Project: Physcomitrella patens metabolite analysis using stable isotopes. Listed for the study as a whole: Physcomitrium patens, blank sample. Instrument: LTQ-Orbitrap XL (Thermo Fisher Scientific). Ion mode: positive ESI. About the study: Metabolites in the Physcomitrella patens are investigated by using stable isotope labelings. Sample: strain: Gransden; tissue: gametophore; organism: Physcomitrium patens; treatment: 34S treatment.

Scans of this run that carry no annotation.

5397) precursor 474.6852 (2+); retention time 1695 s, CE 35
{"peak_mz": [251.056, 252.087, 253.099, 438.279, 456.188, 457.181, 694.256, 696.259, 697.349, 698.324],
 "height": [190, 46, 157, 22, 95, 21, 22, 999, 630, 75]}

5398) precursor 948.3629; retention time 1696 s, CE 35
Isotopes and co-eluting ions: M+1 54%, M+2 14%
{"peak_mz": [696.271, 697.316, 698.286],
 "height": [999, 182, 97]}

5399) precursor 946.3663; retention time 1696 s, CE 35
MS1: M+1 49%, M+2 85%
{"peak_mz": [696.288],
 "height": [999]}

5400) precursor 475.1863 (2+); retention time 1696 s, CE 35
{"peak_mz": [250.991, 253.083, 456.135, 457.203, 696.207, 697.282, 698.370],
 "height": [29, 234, 24, 30, 999, 227, 121]}

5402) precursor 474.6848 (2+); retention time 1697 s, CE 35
{"peak_mz": [251.062, 252.089, 253.071, 456.364, 457.217, 696.296, 697.288, 698.315],
 "height": [378, 37, 274, 24, 22, 999, 337, 61]}

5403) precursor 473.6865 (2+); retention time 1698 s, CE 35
{"peak_mz": [251.074, 455.184, 456.233, 694.362, 696.252],
 "height": [243, 145, 33, 23, 999]}

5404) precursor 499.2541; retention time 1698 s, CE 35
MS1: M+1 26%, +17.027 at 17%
{"peak_mz": [227.189, 229.149, 271.244, 299.260, 327.287, 337.153, 355.249, 371.275, 373.268, 401.171, 425.263, 463.273, 480.391, 481.247],
 "height": [182, 207, 155, 347, 221, 204, 999, 197, 132, 300, 333, 179, 665, 981]}

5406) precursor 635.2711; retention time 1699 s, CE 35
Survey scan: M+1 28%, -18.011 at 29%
{"peak_mz": [472.240, 480.252, 498.120, 589.257, 599.189, 607.153, 617.191, 625.970],
 "height": [108, 47, 102, 39, 26, 89, 999, 62]}

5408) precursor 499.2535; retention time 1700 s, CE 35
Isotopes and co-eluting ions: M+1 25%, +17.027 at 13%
{"peak_mz": [227.199, 229.189, 299.229, 327.099, 337.347, 355.214, 371.274, 401.293, 421.292, 425.227, 463.142, 480.157, 481.263, 482.335],
 "height": [150, 153, 234, 178, 136, 703, 135, 585, 128, 277, 221, 679, 999, 187]}

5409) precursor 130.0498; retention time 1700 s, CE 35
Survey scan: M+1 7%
{"peak_mz": [83.958, 102.072],
 "height": [999, 27]}

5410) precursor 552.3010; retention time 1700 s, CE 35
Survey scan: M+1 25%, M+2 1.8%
{"peak_mz": [201.144, 355.253, 481.075, 498.718, 499.345, 516.788, 533.986],
 "height": [20, 999, 25, 110, 453, 83, 77]}

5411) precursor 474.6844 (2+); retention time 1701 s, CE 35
{"peak_mz": [251.086, 252.140, 253.119, 299.259, 438.189, 455.607, 456.260, 457.168, 465.683, 559.259, 696.266, 697.295, 698.379],
 "height": [210, 49, 169, 64, 25, 30, 200, 43, 31, 32, 999, 647, 121]}

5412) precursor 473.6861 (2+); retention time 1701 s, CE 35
{"peak_mz": [225.231, 251.146, 437.102, 455.170, 456.212, 694.278, 696.260, 696.867],
 "height": [22, 244, 38, 185, 42, 32, 999, 28]}

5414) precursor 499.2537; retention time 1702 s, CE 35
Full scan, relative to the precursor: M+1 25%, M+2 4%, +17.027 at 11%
{"peak_mz": [229.137, 299.187, 309.190, 327.258, 337.303, 355.199, 371.269, 401.298, 421.288, 425.159, 463.252, 480.165, 481.176, 482.270],
 "height": [183, 264, 139, 154, 167, 817, 140, 578, 147, 302, 188, 443, 999, 150]}

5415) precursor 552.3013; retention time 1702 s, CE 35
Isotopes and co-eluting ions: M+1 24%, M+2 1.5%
{"peak_mz": [229.217, 355.286, 481.212, 498.768, 499.393, 517.052, 533.571, 534.181],
 "height": [46, 999, 26, 164, 460, 82, 21, 52]}

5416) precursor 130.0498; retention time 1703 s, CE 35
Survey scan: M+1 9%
{"peak_mz": [83.978, 101.961],
 "height": [999, 28]}

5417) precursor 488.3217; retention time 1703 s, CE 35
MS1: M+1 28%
{"peak_mz": [148.119, 305.311, 323.207, 341.103, 359.169, 432.275, 434.113, 452.172, 470.130],
 "height": [28, 58, 139, 53, 47, 45, 22, 183, 999]}

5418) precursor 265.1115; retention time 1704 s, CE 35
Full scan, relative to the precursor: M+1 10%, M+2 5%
{"peak_mz": [122.035, 144.011, 149.096, 150.081, 207.160, 234.231, 237.266, 247.155, 248.113],
 "height": [401, 228, 999, 24, 33, 69, 20, 114, 29]}

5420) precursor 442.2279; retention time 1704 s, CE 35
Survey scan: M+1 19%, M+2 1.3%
{"peak_mz": [176.912, 230.950, 247.058, 248.951, 275.120, 275.986, 293.964, 316.875, 350.207, 350.864, 353.993, 368.859, 423.754, 424.515],
 "height": [107, 142, 236, 775, 193, 388, 133, 333, 182, 999, 163, 623, 101, 214]}

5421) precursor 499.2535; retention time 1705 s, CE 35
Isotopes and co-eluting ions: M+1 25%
{"peak_mz": [227.253, 229.127, 271.141, 299.231, 309.289, 327.102, 337.107, 355.232, 371.227, 401.188, 425.200, 463.260, 480.346, 481.271],
 "height": [155, 193, 150, 322, 107, 205, 189, 999, 139, 263, 348, 139, 192, 778]}

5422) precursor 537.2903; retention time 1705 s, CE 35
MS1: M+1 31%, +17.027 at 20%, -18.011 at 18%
{"peak_mz": [235.075, 253.169, 271.222, 288.960, 465.082, 483.071, 493.237, 500.227, 500.985, 518.816, 520.214, 528.128],
 "height": [21, 64, 150, 280, 75, 143, 29, 89, 430, 999, 25, 32]}

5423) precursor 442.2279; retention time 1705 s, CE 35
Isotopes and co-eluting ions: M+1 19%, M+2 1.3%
{"peak_mz": [247.070, 248.199, 249.005, 250.032, 275.959, 276.915, 317.175, 318.072, 350.899, 351.945, 355.025, 369.071, 370.015, 425.145],
 "height": [173, 240, 384, 407, 256, 384, 185, 248, 496, 999, 200, 431, 396, 206]}

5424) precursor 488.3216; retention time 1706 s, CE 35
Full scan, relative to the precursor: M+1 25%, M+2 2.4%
{"peak_mz": [148.147, 305.286, 323.178, 341.195, 359.243, 432.250, 440.274, 452.227, 470.120],
 "height": [30, 55, 122, 60, 26, 46, 28, 216, 999]}

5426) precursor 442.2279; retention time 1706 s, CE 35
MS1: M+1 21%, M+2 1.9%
{"peak_mz": [230.899, 247.035, 248.994, 275.174, 275.935, 293.984, 316.888, 334.789, 350.118, 350.944, 354.020, 368.227, 368.869, 424.092],
 "height": [140, 215, 620, 211, 346, 143, 369, 128, 216, 999, 191, 149, 532, 134]}

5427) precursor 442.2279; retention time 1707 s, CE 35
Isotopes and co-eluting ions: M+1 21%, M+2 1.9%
{"peak_mz": [247.033, 249.070, 250.045, 275.950, 276.955, 293.955, 316.914, 317.973, 351.006, 351.855, 355.187, 369.398, 370.013, 424.696],
 "height": [293, 597, 435, 396, 395, 210, 236, 304, 862, 999, 240, 300, 492, 230]}

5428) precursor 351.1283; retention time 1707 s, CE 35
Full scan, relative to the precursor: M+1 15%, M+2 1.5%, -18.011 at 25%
{"peak_mz": [115.135, 129.144, 143.084, 146.992, 187.135, 201.001, 205.057, 229.046, 230.991, 247.050, 265.006, 307.079, 315.107, 333.021],
 "height": [28, 23, 113, 36, 25, 687, 36, 100, 35, 249, 31, 26, 31, 999]}

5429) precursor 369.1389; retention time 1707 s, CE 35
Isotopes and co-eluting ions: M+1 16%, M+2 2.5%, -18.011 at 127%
{"peak_mz": [143.084, 201.080, 219.062, 247.023, 333.049, 350.297, 350.959],
 "height": [78, 158, 27, 160, 95, 120, 999]}

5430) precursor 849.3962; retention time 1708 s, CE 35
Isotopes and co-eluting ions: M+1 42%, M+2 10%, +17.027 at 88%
{"peak_mz": [341.006, 359.401, 581.382, 599.305, 601.535, 604.719, 623.201, 704.875, 709.854, 716.080, 787.337, 790.056, 805.550, 831.285],
 "height": [159, 77, 129, 95, 286, 69, 111, 167, 85, 74, 175, 202, 499, 999]}

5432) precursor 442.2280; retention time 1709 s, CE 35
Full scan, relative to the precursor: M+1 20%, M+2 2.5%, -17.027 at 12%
{"peak_mz": [230.880, 247.040, 249.008, 275.280, 276.074, 293.991, 316.798, 350.164, 350.899, 354.062, 368.313, 368.930, 423.929, 424.684],
 "height": [125, 239, 614, 197, 333, 144, 315, 213, 999, 187, 197, 538, 115, 137]}

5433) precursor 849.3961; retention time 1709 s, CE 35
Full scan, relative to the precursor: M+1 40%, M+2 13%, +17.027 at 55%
{"peak_mz": [432.346, 509.718, 571.177, 670.766, 681.725, 687.364, 689.367, 721.508, 727.010, 760.563, 805.650, 830.840, 831.501, 832.121],
 "height": [245, 607, 328, 242, 261, 744, 213, 383, 329, 212, 525, 999, 709, 261]}

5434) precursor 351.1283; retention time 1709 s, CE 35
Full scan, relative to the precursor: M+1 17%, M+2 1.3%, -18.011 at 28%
{"peak_mz": [105.002, 115.067, 143.106, 146.966, 161.115, 201.078, 219.044, 229.080, 231.011, 247.034, 264.775, 307.157, 332.982],
 "height": [24, 27, 115, 46, 20, 773, 22, 93, 40, 257, 44, 25, 999]}

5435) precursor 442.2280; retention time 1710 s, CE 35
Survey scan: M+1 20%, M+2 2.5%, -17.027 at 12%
{"peak_mz": [247.045, 248.200, 248.995, 250.105, 276.104, 277.062, 317.948, 350.948, 351.952, 355.045, 369.082, 369.913, 425.163, 425.826],
 "height": [203, 269, 448, 396, 398, 282, 269, 528, 999, 197, 455, 519, 225, 199]}

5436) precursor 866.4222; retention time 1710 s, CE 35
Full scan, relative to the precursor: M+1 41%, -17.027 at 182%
{"peak_mz": [398.661, 433.806, 497.994, 596.409, 664.385, 686.188, 704.457, 740.034, 740.951, 797.035, 820.648, 822.072, 822.751, 849.535],
 "height": [294, 524, 286, 235, 225, 824, 446, 544, 625, 85, 305, 840, 999, 304]}

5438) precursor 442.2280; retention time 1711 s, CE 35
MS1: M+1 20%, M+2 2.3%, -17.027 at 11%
{"peak_mz": [201.027, 231.054, 247.021, 248.223, 248.966, 275.234, 275.984, 294.054, 316.866, 349.946, 350.868, 354.029, 368.880, 424.767],
 "height": [109, 112, 225, 121, 680, 207, 298, 124, 270, 110, 999, 172, 520, 154]}

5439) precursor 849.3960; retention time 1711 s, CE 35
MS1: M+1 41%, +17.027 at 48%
{"peak_mz": [529.420, 587.516, 675.623, 683.302, 687.716, 699.422, 702.654, 712.100, 750.020, 751.011, 817.150, 821.284, 831.566, 832.471],
 "height": [269, 446, 227, 426, 248, 496, 207, 658, 488, 307, 329, 428, 999, 317]}

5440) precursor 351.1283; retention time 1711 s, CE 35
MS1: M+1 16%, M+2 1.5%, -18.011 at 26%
{"peak_mz": [115.079, 129.014, 142.992, 147.114, 201.030, 205.057, 219.108, 229.035, 230.896, 247.033, 264.833, 307.239, 333.156],
 "height": [34, 21, 136, 43, 904, 20, 25, 128, 44, 297, 66, 38, 999]}

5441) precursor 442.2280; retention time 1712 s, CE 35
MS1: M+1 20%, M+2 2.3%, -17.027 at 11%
{"peak_mz": [231.043, 248.311, 249.068, 249.961, 276.025, 277.051, 317.090, 318.005, 350.819, 351.863, 355.099, 368.960, 369.789, 425.492],
 "height": [140, 241, 376, 406, 345, 238, 161, 239, 567, 999, 166, 267, 521, 280]}

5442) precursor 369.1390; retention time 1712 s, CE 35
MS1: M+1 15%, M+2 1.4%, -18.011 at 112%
{"peak_mz": [143.055, 201.128, 219.101, 246.999, 333.079, 350.884],
 "height": [71, 140, 26, 138, 94, 999]}

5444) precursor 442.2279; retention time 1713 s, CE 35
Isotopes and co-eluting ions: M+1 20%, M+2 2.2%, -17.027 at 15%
{"peak_mz": [201.054, 231.081, 247.002, 248.927, 275.219, 275.959, 293.999, 316.893, 333.002, 350.349, 350.990, 354.023, 368.881, 424.659],
 "height": [158, 160, 293, 882, 225, 440, 182, 372, 135, 445, 999, 233, 803, 147]}

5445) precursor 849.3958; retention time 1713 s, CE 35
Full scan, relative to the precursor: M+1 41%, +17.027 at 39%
{"peak_mz": [387.932, 615.577, 623.379, 637.438, 640.192, 713.372, 718.390, 738.352, 752.287, 786.480, 805.626, 812.455, 830.911, 831.780],
 "height": [290, 250, 339, 500, 376, 733, 314, 576, 999, 719, 871, 248, 524, 385]}

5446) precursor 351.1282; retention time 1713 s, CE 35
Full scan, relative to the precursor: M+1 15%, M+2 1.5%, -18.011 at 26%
{"peak_mz": [105.109, 114.960, 143.057, 146.904, 187.135, 201.014, 219.087, 229.104, 230.979, 247.019, 265.050, 307.032, 315.145, 332.982],
 "height": [20, 34, 126, 35, 22, 817, 21, 98, 33, 288, 38, 35, 23, 999]}

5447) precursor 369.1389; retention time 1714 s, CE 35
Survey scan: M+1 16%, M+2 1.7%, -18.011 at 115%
{"peak_mz": [143.034, 201.069, 219.101, 247.018, 333.007, 350.334, 351.014],
 "height": [74, 160, 22, 169, 94, 141, 999]}

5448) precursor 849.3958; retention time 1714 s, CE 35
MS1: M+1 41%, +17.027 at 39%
{"peak_mz": [268.041, 317.243, 471.499, 474.418, 559.455, 600.306, 668.666, 688.186, 702.611, 735.119, 771.362, 788.306, 806.444, 832.166],
 "height": [147, 401, 187, 156, 166, 184, 150, 357, 190, 181, 245, 280, 257, 999]}

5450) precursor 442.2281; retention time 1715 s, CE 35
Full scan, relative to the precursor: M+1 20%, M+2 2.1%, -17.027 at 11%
{"peak_mz": [230.935, 247.062, 248.958, 275.187, 275.958, 293.968, 316.882, 332.977, 334.892, 350.257, 350.948, 353.998, 368.800, 424.387],
 "height": [143, 232, 779, 156, 435, 143, 346, 112, 117, 300, 999, 198, 633, 168]}

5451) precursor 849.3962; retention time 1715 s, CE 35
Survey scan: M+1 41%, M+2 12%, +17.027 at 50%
{"peak_mz": [521.753, 561.272, 575.331, 588.260, 625.955, 632.229, 707.793, 718.079, 720.601, 779.165, 795.367, 805.606, 831.332, 840.507],
 "height": [237, 201, 195, 167, 135, 132, 216, 141, 242, 196, 266, 145, 999, 428]}

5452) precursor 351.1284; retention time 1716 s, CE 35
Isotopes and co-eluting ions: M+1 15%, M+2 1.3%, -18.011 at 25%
{"peak_mz": [105.037, 114.963, 129.037, 143.023, 147.081, 201.103, 219.095, 229.129, 231.037, 247.057, 265.065, 307.042, 315.241, 332.969],
 "height": [23, 38, 21, 112, 28, 751, 25, 93, 31, 261, 50, 37, 20, 999]}

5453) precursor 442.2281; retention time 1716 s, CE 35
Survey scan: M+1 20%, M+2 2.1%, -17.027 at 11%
{"peak_mz": [247.077, 249.087, 249.982, 275.965, 277.018, 316.741, 317.950, 351.262, 352.083, 355.071, 368.334, 369.125, 369.980, 425.317],
 "height": [240, 739, 526, 561, 356, 229, 360, 880, 999, 340, 241, 292, 714, 480]}

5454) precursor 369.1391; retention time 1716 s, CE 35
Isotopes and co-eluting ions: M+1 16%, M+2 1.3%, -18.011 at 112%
{"peak_mz": [142.993, 200.994, 219.093, 247.083, 332.965, 350.353, 350.987],
 "height": [77, 174, 25, 169, 117, 144, 999]}

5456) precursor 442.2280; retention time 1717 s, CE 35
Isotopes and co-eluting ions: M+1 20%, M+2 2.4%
{"peak_mz": [176.968, 201.115, 231.077, 247.055, 248.946, 276.150, 294.047, 316.843, 334.992, 350.153, 350.914, 354.028, 368.286, 368.955],
 "height": [103, 92, 116, 232, 766, 205, 174, 311, 103, 175, 999, 165, 190, 525]}

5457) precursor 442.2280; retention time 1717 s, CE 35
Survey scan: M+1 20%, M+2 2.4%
{"peak_mz": [248.275, 249.067, 250.009, 275.990, 277.059, 317.055, 317.929, 350.305, 350.990, 351.813, 355.105, 368.930, 369.933, 425.324],
 "height": [291, 451, 384, 314, 290, 168, 282, 144, 372, 999, 200, 318, 460, 214]}

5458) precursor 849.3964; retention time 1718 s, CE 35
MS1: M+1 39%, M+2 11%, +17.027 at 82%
{"peak_mz": [359.374, 478.364, 567.985, 677.236, 687.366, 707.914, 725.536, 760.707, 787.826, 795.620, 803.993, 830.985, 832.686, 838.808],
 "height": [216, 471, 221, 222, 315, 373, 254, 892, 347, 926, 290, 999, 429, 634]}

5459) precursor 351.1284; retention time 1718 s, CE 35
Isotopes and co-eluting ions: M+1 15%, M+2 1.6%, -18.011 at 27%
{"peak_mz": [115.132, 142.947, 147.068, 187.051, 201.045, 205.020, 219.044, 229.036, 231.038, 247.100, 264.885, 306.973, 315.190, 332.977],
 "height": [23, 115, 49, 28, 718, 31, 31, 101, 24, 242, 61, 36, 43, 999]}

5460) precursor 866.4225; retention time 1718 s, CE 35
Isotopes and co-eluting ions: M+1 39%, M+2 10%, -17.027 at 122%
{"peak_mz": [327.376, 434.009, 457.434, 501.394, 567.353, 686.533, 704.325, 717.918, 722.990, 776.336, 804.500, 822.902, 848.079, 849.258],
 "height": [96, 124, 117, 92, 146, 145, 248, 100, 125, 178, 160, 146, 999, 243]}

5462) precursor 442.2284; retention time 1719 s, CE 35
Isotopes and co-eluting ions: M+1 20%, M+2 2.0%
{"peak_mz": [176.840, 201.079, 230.874, 247.052, 249.137, 275.299, 275.964, 294.133, 316.853, 350.339, 350.944, 353.964, 368.112, 368.896],
 "height": [159, 124, 184, 304, 706, 212, 335, 131, 426, 285, 999, 209, 141, 674]}

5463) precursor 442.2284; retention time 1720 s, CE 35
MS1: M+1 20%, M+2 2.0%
{"peak_mz": [246.964, 248.133, 249.022, 250.052, 276.019, 276.934, 316.913, 317.925, 334.138, 350.891, 351.867, 368.740, 369.858, 425.128],
 "height": [191, 216, 608, 404, 271, 328, 158, 283, 151, 630, 999, 388, 613, 245]}

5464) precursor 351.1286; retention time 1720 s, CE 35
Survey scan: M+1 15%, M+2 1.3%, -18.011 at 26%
{"peak_mz": [114.849, 128.845, 143.102, 147.085, 187.084, 201.061, 205.087, 219.038, 229.120, 231.025, 247.016, 264.924, 307.056, 332.951],
 "height": [30, 35, 82, 67, 51, 647, 34, 26, 92, 36, 224, 37, 39, 999]}

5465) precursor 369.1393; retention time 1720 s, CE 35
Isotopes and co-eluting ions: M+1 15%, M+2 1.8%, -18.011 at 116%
{"peak_mz": [143.073, 201.014, 219.053, 247.004, 333.170, 350.427, 351.037],
 "height": [57, 153, 31, 182, 76, 181, 999]}

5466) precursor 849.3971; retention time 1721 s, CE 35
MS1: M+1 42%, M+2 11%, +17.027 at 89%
{"peak_mz": [418.466, 546.528, 553.258, 686.888, 707.801, 708.472, 712.961, 763.941, 778.314, 799.546, 805.424, 813.153, 827.336, 831.300],
 "height": [84, 80, 102, 255, 253, 76, 79, 78, 111, 341, 112, 272, 161, 999]}

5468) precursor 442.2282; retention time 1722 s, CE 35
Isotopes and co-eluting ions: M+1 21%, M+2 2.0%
{"peak_mz": [176.829, 230.927, 247.029, 248.910, 275.173, 275.973, 294.012, 299.014, 316.845, 334.841, 350.859, 354.145, 368.709, 424.434],
 "height": [124, 159, 245, 745, 156, 391, 154, 122, 348, 126, 999, 178, 676, 199]}

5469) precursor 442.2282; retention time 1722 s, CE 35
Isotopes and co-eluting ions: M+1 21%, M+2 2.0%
{"peak_mz": [247.028, 248.235, 249.034, 250.069, 275.892, 276.935, 294.008, 318.046, 350.925, 351.973, 355.049, 369.003, 369.986, 425.395],
 "height": [199, 273, 539, 445, 539, 319, 178, 259, 494, 999, 204, 383, 656, 357]}

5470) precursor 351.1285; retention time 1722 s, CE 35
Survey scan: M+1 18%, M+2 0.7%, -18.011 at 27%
{"peak_mz": [128.894, 143.131, 147.032, 201.082, 204.064, 205.127, 219.240, 229.101, 230.866, 247.123, 264.994, 315.118, 331.897, 333.116],
 "height": [30, 65, 53, 564, 24, 42, 33, 79, 45, 149, 53, 90, 36, 999]}

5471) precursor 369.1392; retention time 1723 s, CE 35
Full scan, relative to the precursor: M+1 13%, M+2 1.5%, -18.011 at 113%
{"peak_mz": [143.046, 201.115, 247.079, 309.366, 327.143, 333.276, 350.853, 360.188],
 "height": [56, 124, 126, 22, 23, 73, 999, 21]}

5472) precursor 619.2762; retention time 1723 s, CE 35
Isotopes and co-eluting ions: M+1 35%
{"peak_mz": [456.178, 464.240, 482.192, 573.286, 591.296, 601.215],
 "height": [39, 36, 41, 47, 59, 999]}

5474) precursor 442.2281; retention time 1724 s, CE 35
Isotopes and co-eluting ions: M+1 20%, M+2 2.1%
{"peak_mz": [200.954, 247.072, 248.299, 248.955, 275.181, 275.992, 294.089, 298.939, 316.849, 350.280, 350.974, 354.127, 368.839, 423.962],
 "height": [132, 287, 131, 793, 206, 369, 151, 123, 388, 338, 999, 215, 609, 122]}

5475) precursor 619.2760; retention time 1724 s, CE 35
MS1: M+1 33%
{"peak_mz": [456.171, 464.295, 482.133, 573.408, 591.175, 601.159],
 "height": [50, 40, 44, 45, 77, 999]}

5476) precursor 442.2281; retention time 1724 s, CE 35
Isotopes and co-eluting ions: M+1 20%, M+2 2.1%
{"peak_mz": [246.991, 248.094, 248.959, 250.020, 275.958, 276.955, 316.834, 318.035, 350.916, 351.888, 355.086, 368.904, 369.900, 424.748],
 "height": [222, 196, 535, 470, 269, 295, 180, 257, 505, 999, 201, 339, 611, 278]}

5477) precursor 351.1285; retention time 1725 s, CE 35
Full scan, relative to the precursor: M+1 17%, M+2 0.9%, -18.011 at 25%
{"peak_mz": [143.060, 147.014, 187.117, 201.029, 205.070, 218.934, 229.115, 246.998, 305.121, 314.384, 315.092, 333.054, 334.275, 335.130],
 "height": [82, 68, 86, 549, 62, 35, 68, 214, 44, 44, 112, 999, 42, 42]}

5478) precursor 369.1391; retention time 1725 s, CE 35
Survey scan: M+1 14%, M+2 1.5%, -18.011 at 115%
{"peak_mz": [143.033, 170.928, 201.007, 219.070, 241.268, 246.918, 249.212, 309.151, 323.189, 327.350, 333.051, 351.090, 359.705],
 "height": [76, 25, 233, 37, 41, 169, 23, 38, 31, 41, 147, 999, 45]}

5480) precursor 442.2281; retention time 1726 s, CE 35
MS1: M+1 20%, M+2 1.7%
{"peak_mz": [201.000, 231.049, 247.013, 248.881, 275.303, 275.963, 294.094, 316.949, 334.794, 350.846, 354.122, 368.191, 368.822, 424.694],
 "height": [98, 120, 222, 738, 202, 287, 135, 245, 104, 999, 150, 106, 562, 235]}

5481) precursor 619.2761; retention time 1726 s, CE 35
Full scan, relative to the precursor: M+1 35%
{"peak_mz": [438.287, 456.208, 464.196, 470.180, 482.184, 573.275, 591.208, 601.093],
 "height": [24, 66, 39, 22, 45, 50, 118, 999]}

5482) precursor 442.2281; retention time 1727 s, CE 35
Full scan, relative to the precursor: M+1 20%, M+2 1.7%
{"peak_mz": [247.022, 248.155, 248.973, 250.089, 275.968, 276.886, 317.098, 318.030, 350.829, 351.956, 355.157, 368.953, 369.905, 425.290],
 "height": [174, 186, 446, 521, 365, 250, 264, 278, 635, 999, 224, 357, 417, 652]}

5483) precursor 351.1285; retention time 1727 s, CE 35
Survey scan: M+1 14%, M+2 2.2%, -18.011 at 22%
{"peak_mz": [115.057, 129.023, 143.059, 147.051, 187.102, 201.021, 205.178, 229.127, 247.100, 265.066, 305.172, 315.162, 333.112, 342.045],
 "height": [29, 38, 93, 70, 69, 404, 57, 86, 214, 30, 37, 97, 999, 30]}

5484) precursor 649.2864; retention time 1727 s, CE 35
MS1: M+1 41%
{"peak_mz": [482.163, 494.240, 512.191, 603.290, 617.279, 631.249],
 "height": [68, 32, 54, 46, 185, 999]}

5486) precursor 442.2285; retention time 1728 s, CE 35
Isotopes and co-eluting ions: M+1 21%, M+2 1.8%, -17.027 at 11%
{"peak_mz": [176.979, 231.035, 246.994, 248.879, 275.219, 276.024, 294.091, 316.927, 350.303, 350.996, 354.021, 368.091, 368.863, 424.519],
 "height": [485, 184, 214, 856, 173, 310, 137, 273, 286, 999, 155, 187, 832, 600]}

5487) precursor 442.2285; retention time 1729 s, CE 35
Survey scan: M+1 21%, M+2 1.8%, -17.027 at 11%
{"peak_mz": [246.996, 248.186, 249.035, 250.136, 276.020, 276.918, 316.848, 318.011, 350.905, 351.909, 355.137, 368.978, 369.948, 425.270],
 "height": [284, 323, 629, 446, 247, 407, 179, 350, 724, 999, 274, 450, 457, 758]}

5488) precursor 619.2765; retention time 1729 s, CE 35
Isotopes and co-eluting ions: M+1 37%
{"peak_mz": [428.293, 438.312, 456.190, 464.191, 470.101, 482.327, 573.317, 591.206, 599.724, 600.529, 601.261],
 "height": [33, 49, 148, 44, 33, 52, 80, 274, 30, 372, 999]}

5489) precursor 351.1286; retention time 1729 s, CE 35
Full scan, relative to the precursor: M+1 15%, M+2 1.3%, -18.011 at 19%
{"peak_mz": [129.046, 143.086, 147.192, 161.124, 187.208, 201.115, 204.971, 218.839, 229.035, 231.139, 247.094, 264.963, 315.116, 333.040],
 "height": [54, 66, 58, 30, 32, 640, 92, 60, 135, 37, 276, 74, 87, 999]}

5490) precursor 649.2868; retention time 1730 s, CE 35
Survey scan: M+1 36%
{"peak_mz": [482.295, 486.292, 494.331, 512.233, 603.269, 617.194, 631.177],
 "height": [64, 22, 31, 41, 47, 194, 999]}

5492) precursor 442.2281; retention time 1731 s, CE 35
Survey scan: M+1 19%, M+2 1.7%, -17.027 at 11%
{"peak_mz": [176.942, 231.148, 247.079, 248.985, 275.712, 294.096, 316.982, 350.301, 351.030, 354.028, 368.200, 368.875, 423.263, 423.873],
 "height": [566, 79, 91, 466, 232, 84, 164, 102, 999, 92, 211, 638, 72, 193]}

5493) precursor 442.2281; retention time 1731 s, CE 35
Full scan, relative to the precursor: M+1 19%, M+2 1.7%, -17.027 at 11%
{"peak_mz": [177.149, 178.064, 247.990, 248.986, 250.076, 276.860, 317.000, 318.071, 350.919, 351.832, 355.154, 369.146, 369.975, 425.228],
 "height": [217, 215, 170, 742, 296, 221, 200, 247, 614, 858, 176, 442, 408, 999]}

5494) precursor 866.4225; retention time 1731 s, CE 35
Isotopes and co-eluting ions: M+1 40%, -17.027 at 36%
{"peak_mz": [582.954, 730.104, 791.691, 794.444, 805.578, 806.619, 807.364, 823.296, 830.321, 843.355, 848.439, 849.264, 851.493, 853.823],
 "height": [141, 130, 221, 123, 134, 93, 113, 112, 138, 133, 999, 131, 169, 207]}

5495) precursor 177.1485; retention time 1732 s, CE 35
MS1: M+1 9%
{"peak_mz": [91.044, 95.087, 107.132, 119.136, 121.141, 131.081, 133.075, 133.935, 135.066, 136.032, 141.179, 149.154, 159.047, 160.069],
 "height": [113, 56, 169, 103, 200, 374, 257, 84, 244, 49, 39, 999, 539, 74]}

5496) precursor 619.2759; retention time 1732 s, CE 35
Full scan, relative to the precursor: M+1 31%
{"peak_mz": [398.179, 428.194, 438.190, 456.255, 464.245, 470.121, 482.205, 573.293, 591.191, 600.172, 601.237],
 "height": [25, 40, 52, 166, 39, 41, 45, 71, 282, 202, 999]}

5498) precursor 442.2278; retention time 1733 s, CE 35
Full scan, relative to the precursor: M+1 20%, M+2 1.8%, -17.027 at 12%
{"peak_mz": [175.983, 176.897, 231.046, 248.919, 276.067, 310.766, 317.102, 350.413, 351.059, 368.242, 368.932, 423.074, 424.091, 424.855],
 "height": [125, 880, 89, 581, 97, 67, 102, 239, 999, 161, 695, 118, 455, 215]}

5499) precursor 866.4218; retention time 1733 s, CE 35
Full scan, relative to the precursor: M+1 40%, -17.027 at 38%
{"peak_mz": [542.348, 618.468, 682.727, 683.584, 686.434, 695.147, 703.362, 704.562, 822.333, 830.443, 831.370, 847.337, 848.185, 849.206],
 "height": [134, 267, 72, 171, 99, 96, 226, 159, 189, 421, 96, 243, 999, 83]}

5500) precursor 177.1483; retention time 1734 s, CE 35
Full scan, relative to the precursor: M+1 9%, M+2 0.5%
{"peak_mz": [91.063, 107.096, 109.081, 117.044, 121.140, 131.130, 133.148, 134.110, 145.000, 147.195, 149.075, 156.988, 159.090, 160.060],
 "height": [40, 134, 61, 69, 142, 384, 202, 102, 68, 54, 999, 58, 615, 97]}

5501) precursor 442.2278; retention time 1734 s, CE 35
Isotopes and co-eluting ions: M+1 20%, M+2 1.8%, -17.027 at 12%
{"peak_mz": [176.844, 177.914, 247.281, 248.893, 249.995, 276.056, 277.003, 351.119, 352.091, 369.410, 370.054, 424.505, 425.383, 434.018],
 "height": [410, 333, 139, 291, 225, 206, 137, 611, 633, 333, 150, 178, 999, 163]}

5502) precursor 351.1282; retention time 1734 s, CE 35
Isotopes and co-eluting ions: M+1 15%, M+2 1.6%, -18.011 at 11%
{"peak_mz": [115.156, 129.014, 143.056, 147.015, 201.023, 205.079, 219.060, 229.051, 230.949, 247.109, 264.825, 277.309, 315.253, 333.009],
 "height": [50, 88, 96, 168, 835, 50, 77, 264, 82, 498, 101, 77, 93, 999]}

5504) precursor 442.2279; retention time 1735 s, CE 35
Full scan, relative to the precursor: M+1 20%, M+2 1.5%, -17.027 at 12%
{"peak_mz": [176.069, 176.955, 230.989, 247.085, 248.915, 275.861, 316.931, 334.651, 350.901, 368.311, 368.989, 423.172, 424.191, 424.836],
 "height": [99, 627, 78, 50, 457, 100, 102, 59, 999, 196, 501, 151, 440, 185]}

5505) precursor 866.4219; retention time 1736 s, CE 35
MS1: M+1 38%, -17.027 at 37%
{"peak_mz": [461.144, 567.205, 683.592, 689.713, 733.222, 741.802, 776.930, 798.117, 806.845, 821.902, 822.546, 847.205, 848.301, 856.933],
 "height": [267, 171, 221, 286, 172, 374, 200, 257, 181, 272, 179, 599, 999, 216]}

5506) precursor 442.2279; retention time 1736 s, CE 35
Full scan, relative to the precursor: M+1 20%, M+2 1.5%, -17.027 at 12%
{"peak_mz": [176.923, 177.935, 248.846, 249.937, 295.223, 351.096, 352.109, 368.967, 369.825, 406.847, 423.902, 424.515, 425.175, 426.030],
 "height": [230, 237, 349, 137, 120, 608, 472, 265, 387, 129, 117, 141, 999, 223]}
